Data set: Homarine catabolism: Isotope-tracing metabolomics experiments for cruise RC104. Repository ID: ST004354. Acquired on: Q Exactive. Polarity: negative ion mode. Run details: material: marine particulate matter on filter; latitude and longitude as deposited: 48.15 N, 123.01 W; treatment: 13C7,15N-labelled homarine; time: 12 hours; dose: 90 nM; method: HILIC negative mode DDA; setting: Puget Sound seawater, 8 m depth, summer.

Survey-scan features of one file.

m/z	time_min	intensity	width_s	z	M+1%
201.0775	24.53	1.2e5	77	-	-
336.8888	24.53	1.2e5	7	-	-
305.9196	24.53	1.2e5	22	-	-
184.9672	24.55	3.6e6	40	1	3
272.9217	24.55	3.1e6	49	1	5
140.9771	24.55	1.4e6	37	-	-
356.9040	24.55	9.8e5	45	-	-
163.9625	24.55	6.6e5	46	-	-
250.9396	24.55	4.1e5	47	-	-
515.8502	24.55	3.1e5	10	-	-
495.8416	24.55	2.4e5	9	-	-
102.9886	24.55	2.2e5	27	-	-
655.2898	24.55	1.9e5	8	-	-
877.7064	24.55	1.5e5	30	-	-
168.9721	24.55	1.5e5	25	-	-
599.8324	24.55	1.4e5	9	-	-
772.7461	24.55	1.3e5	6	-	-
368.8841	24.56	5.0e5	31	-	-
613.2981	24.56	2.6e5	28	-	-
343.8964	24.56	2.5e5	39	-	-
364.8734	24.56	2.5e5	43	-	-
128.9794	24.56	2.1e5	21	-	-
395.3717	24.56	1.8e5	7	-	-
163.0504	24.56	1.2e5	31	-	-
400.8678	24.57	2.7e7	41	-	-
268.9244	24.57	9.7e6	48	-	-
312.9143	24.57	1.0e6	28	-	-
453.8500	24.57	9.6e5	27	-	-
431.8679	24.57	5.5e5	29	-	-
336.9005	24.57	4.9e5	43	-	-
296.9078	24.57	4.1e5	42	-	-
349.8832	24.57	3.0e5	35	-	-
190.9429	24.57	2.8e5	35	-	-
546.8503	24.57	1.9e5	28	-	-
420.8643	24.57	1.9e5	18	-	-
547.8280	24.57	1.8e5	33	-	-
315.4015	24.57	1.7e5	29	-	-
674.7966	24.57	1.7e5	37	-	-
652.8149	24.57	1.6e5	30	-	-
390.3786	24.57	1.4e5	27	-	-
